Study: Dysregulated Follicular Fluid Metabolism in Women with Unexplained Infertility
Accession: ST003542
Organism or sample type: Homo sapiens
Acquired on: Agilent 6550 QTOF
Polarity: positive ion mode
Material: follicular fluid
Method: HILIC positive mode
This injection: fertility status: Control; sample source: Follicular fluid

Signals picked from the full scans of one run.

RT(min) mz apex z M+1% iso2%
5.80 320.160 1.9e4 1 21 -
5.80 241.151 1.8e4 - - -
5.80 314.263 1.7e4 - - -
5.80 243.226 1.5e4 - - -
5.80 304.279 1.5e4 - - -
5.80 336.155 1.4e4 1 20 -
5.80 297.145 1.1e4 - - -
5.80 233.242 1.1e4 - - -
5.80 334.176 1.1e4 - - -
5.80 375.315 1.1e4 - - -
5.80 405.213 1.0e4 - - -
5.80 369.304 1.0e4 - - -
5.80 347.320 9.9e3 - - -
5.80 391.197 9.1e3 - - -
5.80 541.377 9.0e3 1 32 -
5.80 539.361 8.7e3 - - -
5.80 169.142 8.7e3 - - -
5.80 185.137 8.7e3 - - -
5.85 370.413 1.6e6 1 25 -
5.85 296.329 1.5e5 - - -
5.85 520.322 2.6e4 - - -
5.85 449.284 2.0e4 - - -
5.85 591.359 1.9e4 1 33 -
5.85 283.220 1.7e4 - - -
5.85 354.254 1.5e4 - - -
5.85 131.116 1.4e4 - - -
5.85 397.297 1.3e4 - - -
5.85 326.262 1.3e4 - - -
5.85 240.177 1.2e4 - - -
5.85 468.330 1.0e4 - - -
5.85 634.400 9.7e3 1 45 -
5.85 662.394 9.6e3 1 40 -
5.92 140.067 5.1e5 1 5 -
5.92 257.144 3.4e4 - - -
6.15 974.806 1.1e4 - - -
6.33 176.063 2.7e4 - - -
6.33 838.831 1.4e4 1 15 -
6.43 226.949 1.0e5 - - -
6.43 158.962 4.5e4 - - -
6.43 430.910 2.9e4 - - -
6.43 362.923 2.7e4 - - -
6.43 566.883 1.4e4 - - -
6.43 498.896 1.4e4 - - -
6.43 770.844 1.2e4 1 13 -
6.51 326.261 1.3e4 - - -
6.51 283.219 1.3e4 1 16 -
6.51 194.020 1.2e4 - - -
6.51 449.284 1.1e4 - - -
6.51 520.319 1.1e4 - - -
6.51 255.225 1.0e4 - - -
6.51 369.302 9.3e3 - - -
6.51 354.256 9.0e3 - - -
6.68 162.048 1.0e5 - - -
6.75 160.033 1.3e5 - - -
6.75 391.195 9.5e4 1 17 -
6.75 305.111 7.5e4 - - -
6.75 462.232 6.9e4 - - -
6.75 234.074 5.9e4 - - -
6.75 203.051 3.8e4 - - -
6.75 348.153 3.1e4 - - -
6.75 226.043 3.1e4 - - -
6.75 405.211 2.8e4 1 24 -
6.75 188.173 2.6e4 - - -
6.75 419.190 2.6e4 - - -
6.75 505.274 2.5e4 - - -
6.75 434.238 2.5e4 - - -
6.75 322.176 2.3e4 - - -
6.75 308.161 2.2e4 1 20 -
6.75 476.248 2.1e4 - - -
6.75 474.231 1.9e4 - - -
6.75 547.284 1.7e4 - - -
6.75 490.226 1.6e4 - - -
6.75 393.212 1.5e4 1 26 -
6.75 363.201 1.4e4 - - -
6.75 379.198 1.4e4 - - -
6.75 519.290 1.4e4 - - -
6.75 422.239 1.2e4 - - -
6.75 421.207 1.2e4 1 23 -
6.75 448.254 1.2e4 1 32 -
6.75 590.326 1.1e4 - - -
6.75 548.315 1.1e4 - - -
6.75 464.248 1.1e4 1 27 -
6.75 493.276 9.9e3 - - -
6.75 403.195 8.9e3 - - -
6.75 436.253 8.7e3 - - -
6.81 204.121 5.0e5 1 9 -
6.81 320.159 1.3e5 1 15 -
6.81 533.269 4.2e4 - - -
6.81 225.130 3.9e4 - - -
6.81 369.213 3.8e4 - - -
6.81 298.176 3.5e4 - - -
6.81 350.171 3.1e4 1 20 -
6.81 336.156 2.3e4 1 18 -
6.81 440.249 2.2e4 - - -
6.81 182.078 2.1e4 - - -
6.81 245.183 1.7e4 1 16 -
6.81 169.984 1.3e4 - - -
6.81 245.072 1.2e4 - - -
6.81 383.229 1.1e4 - - -
6.81 454.265 1.1e4 - - -
6.81 364.188 9.0e3 - - -
6.88 116.069 2.3e5 1 6 -
6.88 203.148 7.3e4 - - -
6.88 176.126 3.7e4 - - -
6.88 144.101 3.3e4 - - -
6.88 146.079 2.5e4 - - -
6.88 192.121 1.9e4 - - -
6.88 160.095 1.5e4 - - -
6.88 172.131 1.5e4 - - -
6.88 136.074 1.3e4 - - -
6.88 143.080 1.1e4 - - -
6.88 248.147 9.0e3 - - -
6.88 165.054 8.8e3 - - -
6.94 294.152 9.4e4 - - -
6.94 184.092 5.2e4 - - -
6.94 103.038 4.9e4 - - -
6.94 194.115 1.8e4 - - -
6.94 316.134 1.2e4 - - -
6.94 102.126 1.2e4 - - -
6.94 217.168 1.0e4 1 21 -
7.01 162.113 1.3e7 1 14 1
7.01 160.132 1.6e5 - - -
7.01 102.090 9.6e4 - - -
7.01 323.214 9.4e3 - - -
7.01 240.087 8.9e3 - - -
7.07 132.075 4.5e6 1 4 -
7.07 229.153 4.5e5 1 12 -
7.07 114.065 4.1e4 - - -
7.07 241.152 3.2e4 1 15 -
7.07 219.081 2.6e4 1 11 -
7.07 188.102 1.1e4 - - -
7.07 356.170 9.6e3 - - -
7.16 146.116 6.1e5 - - -
7.16 189.158 5.5e4 1 9 -
7.16 369.213 3.5e4 1 21 -
7.16 279.134 2.8e4 - - -
7.16 440.249 2.2e4 1 24 -
7.16 324.191 1.6e4 1 25 -
7.16 197.098 1.4e4 - - -
7.16 511.287 1.3e4 1 31 -
7.16 255.135 1.3e4 1 14 -
7.16 395.228 1.2e4 1 25 -
7.16 483.291 1.2e4 - - -
7.16 452.249 1.0e4 - - -
7.16 424.254 9.7e3 1 30 -
7.16 100.075 8.8e3 - - -
7.20 175.117 2.7e6 1 6 1
7.20 129.065 7.9e5 - - -
7.20 260.111 7.3e4 - - -
7.20 189.133 5.6e4 1 9 10
7.20 158.090 5.3e4 1 9 -
7.20 283.129 4.7e4 1 17 5
7.20 278.121 4.7e4 - - -
7.20 367.146 4.3e4 1 18 -
7.20 117.089 4.0e4 - - -
7.20 161.127 3.4e4 - - -
7.20 310.126 3.4e4 1 18 -
7.20 297.145 3.4e4 1 17 -
7.20 328.136 2.7e4 1 15 13
7.20 120.064 2.7e4 - - -
7.20 352.187 1.8e4 1 19 -
7.20 609.275 1.8e4 1 34 -
7.20 158.062 1.7e4 - - -
7.20 326.171 1.6e4 1 22 -
7.20 349.136 1.5e4 - - -
7.20 423.224 1.4e4 1 29 -
7.20 171.148 1.3e4 - - -
7.20 365.102 1.3e4 1 17 -
7.20 333.106 1.3e4 - - -
7.20 368.181 1.3e4 - - -
7.20 397.208 1.2e4 1 27 -
7.20 116.106 1.1e4 - - -
7.20 316.184 1.1e4 - - -
7.20 265.119 9.9e3 - - -
7.20 204.067 9.8e3 - - -
7.20 114.101 9.7e3 - - -
7.20 349.194 8.9e3 - - -
7.26 262.127 9.6e5 1 11 -
7.26 280.137 4.9e5 - - -
7.26 235.059 4.8e5 1 9 3
7.26 118.060 2.7e5 - - -
7.26 170.090 1.6e5 1 8 -
7.26 244.116 1.2e5 - - -
7.26 216.121 9.1e4 - - -
7.26 212.093 8.5e4 1 10 -
7.26 124.086 7.0e4 1 7 -
7.26 118.085 7.0e4 1 4 -
7.26 249.074 6.4e4 - - -
7.26 455.114 3.9e4 - - -
7.26 312.108 3.9e4 - - -
7.26 294.098 3.8e4 - - -
7.26 302.118 2.9e4 - - -
7.26 253.119 2.7e4 - - -
7.26 234.131 2.5e4 - - -
7.26 276.088 2.2e4 - - -
7.26 354.166 2.2e4 1 20 -
7.26 275.101 1.9e4 - - -
7.26 175.089 1.4e4 - - -
7.26 229.116 1.2e4 - - -
7.26 112.075 1.1e4 - - -
7.26 159.046 1.0e4 - - -
7.26 120.078 1.0e4 - - -
7.26 366.166 9.8e3 - - -
7.26 409.208 9.5e3 1 24 -
7.33 298.177 3.3e4 1 19 -
7.33 412.255 1.0e4 - - -
7.38 130.049 2.8e6 1 5 -
7.38 147.075 8.6e5 1 5 -
7.38 169.056 8.4e4 - - -
7.38 111.043 4.8e4 - - -
7.38 101.070 2.8e4 - - -
7.38 102.054 2.3e4 - - -
7.44 258.108 2.3e6 1 8 -
7.44 104.106 3.0e5 - - -
7.44 337.168 5.2e4 1 19 -
7.50 277.059 8.6e4 - - -
7.50 156.075 4.5e4 - - -
7.50 386.175 3.6e4 - - -
7.50 110.070 3.4e4 - - -
7.50 371.192 1.2e4 - - -
7.50 387.171 1.2e4 - - -
7.67 715.299 4.6e5 1 26 15
7.67 953.396 1.9e5 1 39 22
7.79 477.202 9.2e6 1 22 11
7.79 737.281 1.5e6 1 30 18
7.79 221.093 1.4e5 1 8 4
7.79 997.357 6.3e4 1 36 -
7.79 131.116 5.5e4 1 6 -
7.79 753.247 5.0e4 1 28 19
7.79 515.152 4.5e4 1 18 14
7.79 481.199 3.3e4 1 16 -
7.79 607.234 2.9e4 2 66 -
7.79 195.078 2.4e4 - - -
7.79 152.036 1.9e4 - - -
7.79 726.282 1.8e4 2 69 -
7.79 192.054 1.3e4 - - -
7.79 991.345 9.0e3 - - -
7.85 239.107 1.4e7 1 19 9
7.85 261.086 2.5e6 1 9 4
7.85 499.183 2.2e6 1 19 11
7.85 277.060 1.9e5 1 8 10
7.85 759.260 1.3e5 - - -
7.85 521.162 1.1e5 1 20 -
7.85 351.203 9.5e4 - - -
7.85 283.067 8.9e4 1 10 4
7.85 354.202 7.2e4 1 17 5
7.85 413.214 6.0e4 - - -
7.85 394.172 5.3e4 1 19 7
7.85 490.202 3.7e4 - - -
7.85 385.207 3.1e4 1 16 -
7.85 543.145 2.9e4 - - -
7.85 237.088 2.8e4 1 11 -
7.85 488.185 2.1e4 2 51 -
7.85 157.132 1.8e4 - - -
7.85 243.104 1.3e4 - - -
7.85 298.176 1.3e4 - - -
7.85 369.212 1.2e4 - - -
7.85 305.111 8.9e3 - - -
7.89 234.095 9.4e4 - - -
7.89 473.155 8.8e4 1 19 9
7.89 450.189 3.5e4 1 21 11
7.89 162.111 2.9e4 1 11 -
7.89 216.084 2.0e4 - - -
7.89 252.105 1.7e4 1 15 -
7.89 354.167 1.1e4 1 21 -
7.89 326.120 9.1e3 - - -
7.89 365.199 9.0e3 1 36 21
7.95 175.117 2.6e5 1 7 -
7.95 156.075 2.5e5 1 6 -
7.95 110.070 1.6e5 1 6 -
7.95 266.121 3.5e4 1 13 -
7.95 248.110 2.9e4 - - -
7.95 130.094 9.8e3 - - -
7.95 609.274 9.5e3 1 40 -
8.01 309.127 8.8e5 1 11 2
8.01 291.116 2.5e5 1 11 2
8.01 273.106 2.0e5 1 12 7
8.01 225.085 4.6e4 1 13 -
8.01 208.058 3.2e4 1 11 -
8.01 249.074 2.6e4 1 13 6
8.01 238.069 1.5e4 - - -
8.01 256.079 1.2e4 - - -
8.01 116.069 1.0e4 - - -
8.06 235.059 4.0e5 1 10 4
8.06 130.049 1.3e5 1 6 -
8.06 220.079 4.0e4 - - -
8.06 202.069 1.6e4 - - -
8.06 229.116 1.3e4 - - -
8.06 178.058 1.0e4 - - -
8.13 527.153 2.2e4 1 22 -
8.13 264.105 1.9e4 - - -
8.13 282.115 1.3e4 - - -
8.13 247.091 1.1e4 - - -
8.13 203.051 9.2e3 - - -
8.42 218.111 1.8e5 - - -
8.42 147.075 5.3e4 - - -
8.42 201.085 2.8e4 - - -
8.47 337.169 2.9e5 1 13 -
8.47 295.146 2.1e4 1 15 -
8.47 157.059 1.3e4 - - -
8.47 293.179 1.1e4 1 10 -
8.71 220.115 2.5e4 1 11 2
9.12 318.127 1.9e5 1 14 3
9.12 241.029 2.6e4 1 11 -
9.12 198.085 2.5e4 - - -
9.12 238.116 1.9e4 - - -
9.12 300.116 1.7e4 1 17 -
9.12 154.096 1.7e4 1 10 -
9.17 235.059 3.1e5 1 9 3
9.17 159.046 2.9e5 - - -
9.17 135.009 9.0e4 1 7 5
9.17 177.056 8.6e4 - - -
9.17 116.999 2.4e4 - - -
9.17 131.014 1.3e4 1 12 5
9.17 161.044 1.0e4 - - -
9.17 203.051 9.0e3 - - -
9.45 204.066 1.5e4 1 14 -
9.52 249.074 2.0e4 - - -
9.86 318.188 9.3e3 1 17 -
10.83 173.090 3.4e4 1 9 -
11.04 159.046 4.0e5 1 9 3
11.04 135.009 1.2e5 1 8 4
11.04 177.056 1.2e5 1 10 5
11.04 137.025 4.2e4 1 7 -
11.04 116.999 3.2e4 1 7 4
11.04 149.024 2.7e4 1 10 -
11.04 191.071 2.7e4 1 14 -
11.04 217.087 2.0e4 - - -
11.04 131.014 1.8e4 1 8 -
11.04 161.060 1.5e4 1 12 -
11.45 130.049 1.0e5 1 7 -
11.45 204.066 4.1e4 1 14 5
11.45 147.075 3.7e4 1 7 -
11.54 252.105 1.6e4 - - -
11.54 218.083 1.0e4 - - -
11.59 113.106 2.7e4 - - -
11.59 391.167 8.7e3 - - -
11.73 290.157 3.5e4 1 13 -
11.87 258.143 1.3e5 1 12 2
11.87 280.126 2.3e4 - - -
12.09 255.098 6.1e4 1 9 5
12.09 210.074 1.2e4 1 12 -
12.23 139.049 4.7e4 1 7 -
12.23 156.136 1.9e4 - - -
12.37 276.141 6.2e4 1 14 -
12.56 309.127 2.0e5 1 11 2
12.56 331.108 2.4e4 - - -
12.56 291.117 2.2e4 1 13 -
12.56 273.105 9.5e3 - - -
12.64 131.116 1.1e4 - - -
12.69 112.074 1.2e4 - - -
12.83 171.147 2.7e4 - - -
12.91 129.101 1.1e4 - - -
12.91 159.111 9.3e3 - - -
12.96 380.164 1.6e5 1 14 -
12.96 402.145 9.5e4 1 17 -
12.96 262.126 2.1e4 - - -
12.96 260.122 1.7e4 1 25 -
13.60 380.182 1.3e4 1 26 -
13.74 347.092 4.3e5 1 11 8
13.74 369.073 7.6e4 1 12 9
13.74 391.054 2.1e4 1 14 10
13.74 295.129 1.4e4 - - -
13.74 366.166 1.3e4 1 23 -
13.79 284.131 1.1e4 - - -
14.45 292.100 2.0e4 - - -
14.45 310.111 1.7e4 1 14 -
14.53 297.145 5.4e4 - - -
14.53 217.048 1.0e4 - - -
14.58 235.059 1.0e6 1 9 3
14.58 249.074 1.3e5 1 12 -
14.58 276.116 3.9e4 1 17 -
14.58 262.069 3.2e4 - - -
14.58 276.091 1.4e4 - - -
14.58 147.075 1.0e4 - - -
14.65 368.181 1.8e4 1 24 -
14.65 454.264 9.6e3 - - -
14.70 212.093 1.4e5 1 10 5
14.70 283.129 7.3e4 - - -
14.70 369.213 3.1e4 1 22 7
14.70 397.208 1.9e4 - - -
14.70 305.111 1.6e4 1 17 -
14.70 255.135 1.5e4 - - -
14.70 324.191 1.5e4 - - -
14.70 176.072 1.4e4 - - -
14.70 425.204 1.1e4 - - -
14.70 468.245 1.0e4 1 26 -
14.70 266.105 9.2e3 - - -
14.78 148.059 1.1e5 1 7 -
14.78 130.049 8.7e4 1 6 -
14.78 354.166 3.2e4 1 21 7
14.78 333.106 3.2e4 1 16 -
14.78 455.114 2.8e4 1 25 11
14.78 298.177 2.7e4 1 18 5
14.78 326.171 2.5e4 1 20 7
14.78 423.223 2.3e4 - - -
14.78 440.249 2.2e4 1 27 7
14.78 102.053 1.6e4 - - -
14.78 409.207 1.3e4 1 26 -
14.78 452.249 1.3e4 1 31 -
